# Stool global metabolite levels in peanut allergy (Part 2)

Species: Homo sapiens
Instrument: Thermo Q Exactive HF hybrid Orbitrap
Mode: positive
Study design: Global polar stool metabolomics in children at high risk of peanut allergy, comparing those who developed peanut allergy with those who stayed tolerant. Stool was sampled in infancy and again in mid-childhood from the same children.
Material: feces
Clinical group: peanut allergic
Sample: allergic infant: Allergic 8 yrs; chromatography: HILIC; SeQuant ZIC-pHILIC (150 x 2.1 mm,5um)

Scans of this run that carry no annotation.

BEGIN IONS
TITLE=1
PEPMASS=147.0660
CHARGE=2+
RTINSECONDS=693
130.0500 893
102.0558 23
101.0713 66
101.0603 30
88.0485 19
87.0642 11
84.0451 999
56.0503 56
END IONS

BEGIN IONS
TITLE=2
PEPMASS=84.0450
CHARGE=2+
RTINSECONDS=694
92.7564 11
86.3585 11
84.0450 999
80.8066 12
77.4030 32
77.3599 12
77.3349 13
74.0769 16
71.0258 11
56.0504 375
END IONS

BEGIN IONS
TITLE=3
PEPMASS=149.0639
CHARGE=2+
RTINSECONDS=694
149.0638 172
131.0538 456
103.0588 301
102.0554 101
96.2203 34
88.0397 35
85.0483 999
84.0451 341
77.5558 34
57.0536 74
END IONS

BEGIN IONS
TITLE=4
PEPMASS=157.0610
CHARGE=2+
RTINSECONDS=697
157.0610 999
139.0506 29
130.0501 379
129.0663 28
114.0555 21
111.0558 102
84.0451 644
83.0610 56
68.0503 146
56.0504 67
END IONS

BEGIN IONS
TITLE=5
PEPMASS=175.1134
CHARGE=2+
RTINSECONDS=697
157.0609 999
139.0500 73
130.0501 468
129.0660 470
111.0557 287
102.0555 101
84.0451 934
83.0611 438
68.0503 132
56.0504 346
END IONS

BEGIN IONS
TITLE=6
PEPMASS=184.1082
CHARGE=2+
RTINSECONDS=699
184.1083 999
140.1183 213
123.0917 99
110.0843 356
109.0764 227
95.0606 32
84.6928 18
84.6251 19
77.4267 21
68.0506 20
END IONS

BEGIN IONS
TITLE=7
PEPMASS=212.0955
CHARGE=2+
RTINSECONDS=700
212.0953 999
194.0446 9
168.0691 7
123.0114 32
90.0920 30
88.0763 15
72.0816 43
70.0660 7
59.0501 11
58.0660 61
END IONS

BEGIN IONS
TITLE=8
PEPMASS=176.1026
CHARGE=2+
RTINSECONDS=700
176.1021 362
158.0647 999
131.0537 399
130.0699 403
112.0594 233
85.0484 680
84.0643 288
84.0451 411
57.0537 169
56.0504 207
END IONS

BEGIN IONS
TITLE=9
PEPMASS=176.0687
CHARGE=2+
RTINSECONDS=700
158.0646 999
131.0536 424
130.0699 387
112.0593 247
85.0483 694
84.0645 298
84.0450 431
83.0611 146
57.0537 199
56.0504 234
END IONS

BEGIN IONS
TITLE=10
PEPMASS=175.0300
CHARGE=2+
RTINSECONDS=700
157.0609 917
139.0505 75
130.0500 431
129.0660 427
111.0557 268
102.0555 89
84.0451 999
83.0611 416
68.0503 138
56.0503 332
END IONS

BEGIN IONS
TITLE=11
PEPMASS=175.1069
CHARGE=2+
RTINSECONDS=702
157.0608 999
139.0504 68
130.0500 471
129.0659 444
111.0557 271
102.0554 100
84.0451 774
83.0611 323
68.0503 130
56.0504 257
END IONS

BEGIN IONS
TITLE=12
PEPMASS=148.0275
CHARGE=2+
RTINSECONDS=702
130.0501 320
102.0555 292
85.0289 22
84.0451 999
56.0504 89
END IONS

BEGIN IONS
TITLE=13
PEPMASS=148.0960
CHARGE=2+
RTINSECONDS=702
130.0501 310
102.0554 286
85.0292 20
84.0451 999
56.0503 110
END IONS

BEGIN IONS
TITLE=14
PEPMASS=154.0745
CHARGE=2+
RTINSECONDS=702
154.0743 160
136.0638 353
113.0005 46
109.0819 11
107.0658 325
91.0713 34
91.0582 40
89.0555 999
77.9408 11
60.0574 119
END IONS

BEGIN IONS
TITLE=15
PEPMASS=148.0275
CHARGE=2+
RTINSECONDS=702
130.0501 307
102.0555 312
85.0292 23
84.0451 999
56.0504 87
END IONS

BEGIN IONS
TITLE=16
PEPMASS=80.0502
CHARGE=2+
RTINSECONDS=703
80.0502 999
53.0395 16
END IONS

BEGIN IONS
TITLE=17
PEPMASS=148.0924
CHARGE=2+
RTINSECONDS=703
130.0500 310
102.0555 292
84.0451 999
56.0504 71
END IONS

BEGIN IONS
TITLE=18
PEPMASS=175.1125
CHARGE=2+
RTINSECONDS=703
157.0609 999
139.0506 74
130.0500 473
129.0661 477
111.0557 260
102.0553 81
84.0451 917
83.0611 427
68.0503 130
56.0504 296
END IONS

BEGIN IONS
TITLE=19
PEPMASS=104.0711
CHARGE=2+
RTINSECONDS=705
104.0710 82
96.2257 12
87.0447 999
86.0607 279
77.9435 11
77.4181 10
69.0343 254
68.0500 23
58.0660 99
54.1273 10
END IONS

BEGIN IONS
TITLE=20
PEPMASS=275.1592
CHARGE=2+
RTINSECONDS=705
275.1602 999
239.1390 234
147.1129 98
130.0864 108
129.1023 204
101.0601 39
84.0814 532
83.0498 51
56.0504 26
55.0551 100
END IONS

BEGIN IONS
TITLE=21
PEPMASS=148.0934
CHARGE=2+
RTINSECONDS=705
130.0500 288
121.7793 11
102.0554 263
85.0293 12
84.0450 999
56.0503 88
END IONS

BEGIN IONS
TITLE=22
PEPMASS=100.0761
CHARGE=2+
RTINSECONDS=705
100.0761 538
83.0862 38
82.0658 57
80.8225 16
77.3456 21
74.0921 16
72.0814 139
57.0342 70
56.0503 999
55.0551 46
END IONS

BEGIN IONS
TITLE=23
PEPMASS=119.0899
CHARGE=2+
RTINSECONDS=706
119.0901 133
102.0635 999
101.0795 282
101.0605 65
84.0531 165
60.0536 69
57.0537 222
56.0585 453
56.0504 165
55.0551 163
END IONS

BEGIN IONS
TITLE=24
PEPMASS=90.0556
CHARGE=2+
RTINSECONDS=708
97.3593 39
92.8081 35
90.0556 999
86.3562 36
80.8294 34
77.3695 40
77.3391 35
72.0816 315
72.0452 589
61.0293 103
END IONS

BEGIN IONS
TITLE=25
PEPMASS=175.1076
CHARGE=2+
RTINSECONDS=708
157.0609 999
139.0504 71
130.0501 460
129.0661 521
111.0557 283
102.0555 88
84.0451 828
83.0611 388
68.0503 125
56.0504 290
END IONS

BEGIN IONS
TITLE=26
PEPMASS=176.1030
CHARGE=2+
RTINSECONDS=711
176.1031 999
158.0646 176
134.0813 58
131.0536 63
130.0975 248
130.0699 65
85.0483 105
84.0451 61
71.0499 202
70.0659 86
END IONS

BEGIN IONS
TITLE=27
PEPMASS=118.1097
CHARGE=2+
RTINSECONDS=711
101.0602 999
100.0762 335
83.0499 162
82.0659 33
72.0816 50
59.0500 140
56.0503 398
55.0551 565
END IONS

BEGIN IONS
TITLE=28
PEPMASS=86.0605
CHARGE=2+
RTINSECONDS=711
86.0607 514
83.8607 13
83.8548 13
80.1924 11
80.1735 15
77.9395 12
76.7246 14
69.0705 15
69.0343 999
68.0501 55
END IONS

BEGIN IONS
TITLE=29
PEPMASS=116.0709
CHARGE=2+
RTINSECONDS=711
131.3405 13
116.0709 310
77.9367 16
77.3761 12
77.3574 14
77.2405 12
74.0245 16
71.0463 15
70.0659 999
68.1743 12
END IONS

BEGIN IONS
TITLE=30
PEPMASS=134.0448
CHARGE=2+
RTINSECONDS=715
134.0450 105
116.0345 111
88.0399 707
84.5378 20
80.8229 16
77.3479 14
77.3341 12
77.3293 13
74.0244 999
70.0295 40
END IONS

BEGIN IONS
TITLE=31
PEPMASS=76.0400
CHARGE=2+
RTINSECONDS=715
92.2442 50
84.1275 51
84.0595 48
84.0531 57
84.0479 47
80.4446 46
80.3605 51
77.9364 46
76.0400 999
70.7037 49
END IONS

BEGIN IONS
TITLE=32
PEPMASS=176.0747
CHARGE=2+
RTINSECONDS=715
176.0768 803
159.0762 190
158.0645 374
134.0812 200
130.0976 999
85.0483 289
84.0449 170
71.0499 756
70.0659 335
60.0565 177
END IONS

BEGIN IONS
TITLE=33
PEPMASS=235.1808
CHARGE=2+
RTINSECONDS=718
235.1807 450
86.0971 999
58.0660 56
END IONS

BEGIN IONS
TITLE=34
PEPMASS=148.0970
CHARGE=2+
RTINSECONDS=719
148.0966 69
130.0867 29
130.0501 328
102.0554 305
85.0654 22
85.0291 23
84.0451 999
78.2086 11
56.0503 89
END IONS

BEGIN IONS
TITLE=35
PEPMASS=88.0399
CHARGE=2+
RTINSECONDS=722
96.2219 42
88.0399 999
81.0633 33
77.9407 35
77.5679 35
74.3041 39
71.2547 33
71.2481 37
70.0658 59
70.0295 128
END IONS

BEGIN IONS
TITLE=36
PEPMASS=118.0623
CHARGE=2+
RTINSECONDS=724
101.0602 999
100.0762 319
83.0499 154
82.0658 39
72.0815 52
59.0500 134
56.0504 386
55.0551 514
END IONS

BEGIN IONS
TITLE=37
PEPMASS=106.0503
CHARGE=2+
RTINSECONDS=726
106.0503 63
88.0399 142
70.0295 27
60.0452 999
END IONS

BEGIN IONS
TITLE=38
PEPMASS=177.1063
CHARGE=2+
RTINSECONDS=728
177.1071 77
160.0802 999
159.0767 64
117.0747 46
116.0904 71
115.0590 48
114.0749 236
113.0714 60
71.0692 421
70.0659 292
END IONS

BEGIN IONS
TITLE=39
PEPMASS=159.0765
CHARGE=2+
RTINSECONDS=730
159.0766 312
142.0499 15
141.0658 13
116.0710 31
115.0869 77
114.0553 134
113.0714 612
86.0607 34
70.0659 999
68.0504 14
END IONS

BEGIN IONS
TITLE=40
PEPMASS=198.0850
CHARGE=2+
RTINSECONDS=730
198.0850 999
181.0582 214
180.0744 11
155.0791 124
153.0634 273
138.0526 261
137.0687 10
88.8577 8
77.6821 8
77.6494 8
END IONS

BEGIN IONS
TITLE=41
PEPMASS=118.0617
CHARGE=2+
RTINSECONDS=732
118.0613 95
101.0602 999
100.0762 330
83.0498 169
76.0402 75
72.0816 100
72.0565 62
59.0500 123
56.0504 396
55.0551 532
END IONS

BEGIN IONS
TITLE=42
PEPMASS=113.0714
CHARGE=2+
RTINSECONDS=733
113.0713 229
96.0453 10
86.0606 40
84.4887 13
77.9382 10
74.0724 10
70.0659 999
68.0502 13
END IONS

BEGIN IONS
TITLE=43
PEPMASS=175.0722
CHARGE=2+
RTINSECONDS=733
175.0715 999
157.0609 436
130.0502 204
129.0660 222
111.0556 121
84.0814 167
84.0451 470
83.0610 179
68.0504 67
56.0504 168
END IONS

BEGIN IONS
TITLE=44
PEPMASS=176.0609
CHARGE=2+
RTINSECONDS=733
159.0766 999
141.0658 12
133.0975 15
130.0973 12
116.0710 55
115.0870 99
114.0553 46
113.0714 278
86.0606 12
70.0660 719
END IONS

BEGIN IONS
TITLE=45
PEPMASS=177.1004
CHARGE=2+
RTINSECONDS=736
160.0802 999
159.0766 60
117.0746 44
116.0907 83
115.0868 25
115.0588 36
114.0749 195
113.0714 72
71.0692 353
70.0660 257
END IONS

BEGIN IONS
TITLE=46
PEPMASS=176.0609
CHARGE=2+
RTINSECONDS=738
159.0766 999
141.0658 15
133.0973 11
130.0980 11
116.0709 47
115.0870 100
114.0554 46
113.0714 283
86.0604 15
70.0660 767
END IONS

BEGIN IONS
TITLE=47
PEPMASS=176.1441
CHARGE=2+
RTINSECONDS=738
159.0765 999
141.0657 11
133.0973 14
116.0710 60
115.0870 99
114.0553 44
113.0713 281
70.0659 571
END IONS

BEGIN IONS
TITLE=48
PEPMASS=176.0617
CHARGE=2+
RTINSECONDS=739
159.0766 999
141.0662 14
130.0977 13
116.0709 51
115.0869 115
114.0551 39
113.0713 279
86.0608 13
70.0660 702
END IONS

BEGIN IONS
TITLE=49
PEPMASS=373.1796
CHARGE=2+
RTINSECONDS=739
300.3683 11
198.0851 999
181.0587 33
153.0638 23
138.0526 24
END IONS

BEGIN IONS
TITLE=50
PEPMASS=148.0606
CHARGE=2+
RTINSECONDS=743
148.0604 110
130.0868 60
130.0501 308
112.0760 26
102.0556 268
85.0288 19
84.0451 999
76.9662 23
73.7261 20
56.0504 96
END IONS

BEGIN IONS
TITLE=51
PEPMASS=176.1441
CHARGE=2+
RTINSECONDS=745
159.0765 999
141.0657 13
116.0710 51
115.0869 126
114.0553 45
113.0713 281
70.0659 625
END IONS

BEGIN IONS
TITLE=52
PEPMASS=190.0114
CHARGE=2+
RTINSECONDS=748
190.0111 999
181.3597 73
172.0972 527
92.5476 73
84.3258 69
84.2993 79
77.1575 146
77.1343 92
73.9113 77
73.8853 81
END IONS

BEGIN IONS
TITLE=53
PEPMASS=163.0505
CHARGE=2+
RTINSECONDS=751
181.0610 52
163.0503 966
140.0343 999
117.0452 376
112.0400 105
94.0293 446
90.0345 187
78.0345 53
66.0347 92
56.0503 46
END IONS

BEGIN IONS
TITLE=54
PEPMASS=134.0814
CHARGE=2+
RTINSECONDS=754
134.0813 233
116.0709 291
99.0447 41
98.0607 999
88.0400 103
74.0243 130
71.0499 100
70.0658 224
56.0504 202
55.0187 223
END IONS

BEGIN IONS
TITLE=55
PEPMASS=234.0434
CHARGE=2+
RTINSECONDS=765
217.1074 50
192.0327 999
146.0271 697
144.9932 231
112.0739 62
105.0009 35
100.0222 201
88.0401 61
86.9906 55
58.9959 165
END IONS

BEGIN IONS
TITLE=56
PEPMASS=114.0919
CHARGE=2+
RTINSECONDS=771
114.0917 999
97.0651 14
96.2245 14
96.0815 53
79.0548 81
77.9399 15
74.5014 16
69.0706 48
68.0503 16
64.4157 15
END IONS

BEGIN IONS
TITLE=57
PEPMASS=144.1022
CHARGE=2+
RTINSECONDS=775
144.1021 999
127.0755 13
126.0916 83
109.0654 91
89.0386 9
81.0707 208
79.0549 69
77.8556 17
77.6366 9
74.4461 11
END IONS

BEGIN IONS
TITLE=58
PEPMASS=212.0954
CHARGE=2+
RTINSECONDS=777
212.0954 999
168.0690 9
123.0114 32
90.0921 25
88.0764 17
72.0816 35
70.0660 6
59.0500 9
58.0660 48
END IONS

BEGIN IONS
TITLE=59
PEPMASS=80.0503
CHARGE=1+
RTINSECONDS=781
80.0503 999
53.0396 14
END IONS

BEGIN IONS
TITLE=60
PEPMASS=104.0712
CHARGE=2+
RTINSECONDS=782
104.0711 565
87.0449 225
86.3583 151
86.0608 237
80.7668 139
77.9371 160
77.2996 148
77.2819 142
74.0429 176
58.0660 999
END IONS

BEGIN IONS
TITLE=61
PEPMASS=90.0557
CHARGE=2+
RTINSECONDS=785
107.8691 92
90.0555 410
86.3578 97
84.7712 109
81.0244 95
77.9391 99
72.0816 999
71.2330 113
71.2164 108
68.3548 104
END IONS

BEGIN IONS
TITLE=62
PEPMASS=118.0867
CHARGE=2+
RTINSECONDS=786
118.0868 258
101.0603 247
100.0764 178
83.0498 25
82.0658 56
77.6161 31
72.0816 999
59.0502 29
56.0504 134
55.0551 283
END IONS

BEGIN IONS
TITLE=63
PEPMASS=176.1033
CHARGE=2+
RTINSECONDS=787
176.1045 49
159.0765 999
116.0711 53
115.0871 121
114.0556 52
113.0713 291
107.8764 16
84.3068 18
77.0847 16
70.0659 655
END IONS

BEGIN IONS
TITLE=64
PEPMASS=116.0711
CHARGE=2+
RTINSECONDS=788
116.0709 269
88.7665 18
84.7783 18
77.7140 18
77.5725 20
77.5677 17
77.5474 17
74.3073 16
74.2838 18
70.0660 999
END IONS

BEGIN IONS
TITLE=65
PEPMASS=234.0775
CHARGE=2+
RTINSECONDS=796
234.0773 999
217.1080 91
193.0948 38
144.9931 770
129.1029 35
112.0738 145
84.0815 96
81.1226 35
77.6810 35
60.0452 33
END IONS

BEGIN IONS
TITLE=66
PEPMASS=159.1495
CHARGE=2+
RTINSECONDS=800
159.1492 999
142.1224 49
128.1070 192
113.0714 73
100.1127 311
86.0971 195
72.0814 44
72.0450 48
70.0659 117
69.0706 57
END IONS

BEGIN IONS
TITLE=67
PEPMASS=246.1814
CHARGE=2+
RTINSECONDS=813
246.1814 999
229.1550 173
189.1234 33
172.0972 33
146.1651 64
112.1126 42
100.0400 31
84.0815 155
72.0815 57
58.0660 51
END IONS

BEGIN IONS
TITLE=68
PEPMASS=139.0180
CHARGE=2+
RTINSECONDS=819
154.2902 130
121.7931 122
107.8827 130
81.1397 115
81.1167 135
77.7674 126
77.6339 117
74.5997 119
56.9656 999
54.1282 126
END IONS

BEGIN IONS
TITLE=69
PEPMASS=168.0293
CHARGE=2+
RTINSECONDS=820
168.0293 999
140.0342 477
122.0237 30
112.0398 16
94.0293 225
78.0345 14
76.9981 5
76.9932 7
66.0348 32
56.0503 24
END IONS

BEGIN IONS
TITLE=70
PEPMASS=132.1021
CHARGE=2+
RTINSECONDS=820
153.6844 39
132.1024 111
107.8798 39
97.6539 26
86.0971 999
84.6079 26
77.9412 30
71.0216 27
69.0708 50
58.9368 26
END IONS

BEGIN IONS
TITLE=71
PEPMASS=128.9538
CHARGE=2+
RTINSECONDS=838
128.9537 999
88.7204 37
84.7365 36
81.0630 38
81.0153 36
80.9887 32
77.5335 36
77.5092 37
74.2717 35
62.9825 187
END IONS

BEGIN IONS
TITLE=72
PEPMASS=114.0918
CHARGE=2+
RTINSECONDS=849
114.0917 999
96.0813 52
79.0548 69
77.5699 19
77.5345 16
77.5292 16
77.5244 17
71.2403 15
69.0707 61
68.0504 37
END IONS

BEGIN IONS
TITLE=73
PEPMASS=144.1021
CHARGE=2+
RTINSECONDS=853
144.1020 999
127.0758 15
126.0916 91
109.0652 97
107.8797 7
84.8467 6
81.0706 212
79.0549 67
74.2147 6
67.0550 7
END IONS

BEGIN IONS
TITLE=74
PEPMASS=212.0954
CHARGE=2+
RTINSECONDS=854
212.0952 999
195.1129 28
168.0689 9
123.0113 27
90.0919 33
88.0762 12
72.0816 40
70.0660 9
59.0500 12
58.0660 51
END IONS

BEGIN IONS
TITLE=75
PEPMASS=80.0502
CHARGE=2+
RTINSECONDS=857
80.0502 999
53.0395 13
END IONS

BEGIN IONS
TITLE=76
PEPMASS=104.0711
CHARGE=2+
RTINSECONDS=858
107.8800 116
104.0710 999
87.0448 105
86.0606 310
77.5367 119
77.5131 90
74.2485 97
71.2101 130
68.0504 294
58.0660 491
END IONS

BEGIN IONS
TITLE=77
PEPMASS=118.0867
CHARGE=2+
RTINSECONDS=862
118.0865 258
101.0606 134
100.0763 43
86.3678 32
82.0658 94
77.2686 31
77.1708 34
72.0816 999
56.0503 41
55.0552 219
END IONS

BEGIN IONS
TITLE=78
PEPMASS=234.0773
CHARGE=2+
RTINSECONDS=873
234.0774 999
217.1073 120
216.4939 24
144.9931 695
112.0738 180
102.0665 37
96.2240 27
80.8236 29
80.6838 29
77.2492 24
END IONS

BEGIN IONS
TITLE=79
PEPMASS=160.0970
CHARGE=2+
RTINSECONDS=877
160.0969 999
143.0705 129
142.0866 97
125.0600 79
124.0754 51
95.0497 26
83.7157 24
83.0499 31
79.0550 87
72.0816 51
END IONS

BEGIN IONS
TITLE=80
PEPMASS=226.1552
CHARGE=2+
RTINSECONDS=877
226.1551 999
209.1285 773
154.0741 38
153.3334 34
125.0711 197
107.8729 34
84.2536 36
84.0814 96
80.5487 35
70.0659 277
END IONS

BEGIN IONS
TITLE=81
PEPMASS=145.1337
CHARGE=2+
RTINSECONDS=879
145.1337 845
128.1071 945
121.9669 139
86.3540 61
86.0971 999
81.0970 61
72.0818 69
72.0454 160
69.0709 84
60.0454 59
END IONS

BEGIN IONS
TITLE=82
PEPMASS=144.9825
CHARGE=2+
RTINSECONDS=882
128.1073 845
121.9665 619
107.8760 36
86.0972 999
77.2477 35
72.0817 37
72.0451 83
69.0708 138
62.9299 298
60.0453 42
END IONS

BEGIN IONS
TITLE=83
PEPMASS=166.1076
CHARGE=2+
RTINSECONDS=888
166.1075 999
148.0968 221
130.0865 36
120.0811 283
113.0601 85
103.0546 39
95.0499 33
71.0499 78
67.0550 134
60.0452 33
END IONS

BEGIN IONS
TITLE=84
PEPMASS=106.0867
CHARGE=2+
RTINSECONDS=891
106.0867 711
88.8146 85
88.0763 999
86.3613 71
77.6299 69
77.6063 82
71.3348 70
71.0501 183
70.0660 184
68.4540 82
END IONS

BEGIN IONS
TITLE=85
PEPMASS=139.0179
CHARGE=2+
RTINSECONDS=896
97.8315 162
84.9428 229
81.2105 225
77.9294 163
77.7188 234
77.7134 161
74.4427 201
74.4046 169
71.3741 196
56.9657 999
END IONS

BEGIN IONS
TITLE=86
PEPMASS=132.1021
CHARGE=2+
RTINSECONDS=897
132.1024 134
107.8692 35
88.1946 37
86.0971 999
80.5325 52
80.4765 42
77.0639 36
77.0476 46
76.9875 40
69.0706 121
END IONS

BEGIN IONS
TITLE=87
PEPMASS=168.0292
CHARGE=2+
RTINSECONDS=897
168.0293 999
150.0921 13
140.0343 456
122.0239 15
94.0293 222
78.0343 15
77.4374 16
66.0348 34
56.0504 14
54.1187 13
END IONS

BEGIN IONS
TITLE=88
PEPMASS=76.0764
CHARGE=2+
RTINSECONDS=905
77.9398 23
76.0764 112
74.3584 22
74.3260 19
74.3178 23
71.2591 22
71.2514 19
70.6962 22
68.3819 19
58.0660 999
END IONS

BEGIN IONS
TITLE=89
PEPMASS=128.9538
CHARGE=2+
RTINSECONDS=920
128.9538 999
84.1344 44
84.0868 38
84.0814 38
76.9773 43
76.9355 57
73.7363 33
73.6974 35
70.6922 34
62.9827 217
END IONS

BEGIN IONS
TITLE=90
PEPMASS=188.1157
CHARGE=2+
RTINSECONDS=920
228.1698 364
188.1145 870
183.1495 535
165.1128 931
156.1076 337
133.5970 536
117.1026 327
102.0557 684
100.5921 411
84.0451 999
END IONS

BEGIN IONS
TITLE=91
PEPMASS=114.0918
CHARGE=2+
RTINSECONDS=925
114.0917 999
107.8693 13
96.0813 58
80.9275 13
79.0549 79
72.0815 13
71.1347 14
69.0707 62
68.0502 22
58.9318 13
END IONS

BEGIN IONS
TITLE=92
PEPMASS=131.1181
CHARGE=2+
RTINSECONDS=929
131.1178 209
114.0918 999
96.2249 40
84.8863 44
77.6643 41
74.2871 41
74.2583 40
72.0816 722
72.0456 109
54.1259 41
END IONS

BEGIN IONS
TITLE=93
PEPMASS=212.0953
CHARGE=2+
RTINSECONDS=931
212.0953 999
168.0689 10
123.0112 34
90.0920 30
88.0764 11
72.0816 48
59.0500 13
58.0660 52
END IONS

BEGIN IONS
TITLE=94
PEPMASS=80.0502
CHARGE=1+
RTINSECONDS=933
80.0502 999
53.0395 17
END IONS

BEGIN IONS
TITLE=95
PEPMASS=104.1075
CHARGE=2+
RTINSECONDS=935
121.7725 11
104.1075 999
86.0603 12
80.9632 12
77.4348 13
74.1786 13
71.1635 11
68.2867 11
60.0816 198
58.0660 60
END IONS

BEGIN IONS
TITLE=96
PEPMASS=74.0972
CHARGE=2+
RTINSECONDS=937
84.3281 13
77.2383 14
77.2331 17
77.1606 14
74.0972 999
70.9302 15
70.8824 16
70.8357 17
68.0638 13
68.0155 13
END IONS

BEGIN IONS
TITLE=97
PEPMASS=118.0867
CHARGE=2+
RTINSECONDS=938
118.0869 200
101.0606 106
100.0766 60
97.5656 39
96.2230 50
82.0657 43
80.9992 42
77.5147 49
72.0816 999
55.0552 231
END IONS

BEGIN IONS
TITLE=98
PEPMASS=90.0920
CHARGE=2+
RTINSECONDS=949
97.4909 25
90.0919 241
74.1917 26
74.1746 30
74.1701 24
73.0656 117
72.0816 999
71.1141 28
57.0581 78
55.0551 351
END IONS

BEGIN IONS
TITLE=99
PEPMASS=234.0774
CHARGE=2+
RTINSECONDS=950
234.0773 999
217.1077 113
193.0944 33
159.0644 27
144.9931 802
135.9537 28
112.0739 195
107.8726 36
97.6059 27
77.9403 39
END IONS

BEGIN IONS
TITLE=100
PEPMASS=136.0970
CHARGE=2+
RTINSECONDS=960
136.0969 999
118.0868 407
101.0601 111
100.0763 209
83.0499 240
82.0661 96
60.0453 243
58.9326 102
57.0345 97
55.0552 273
END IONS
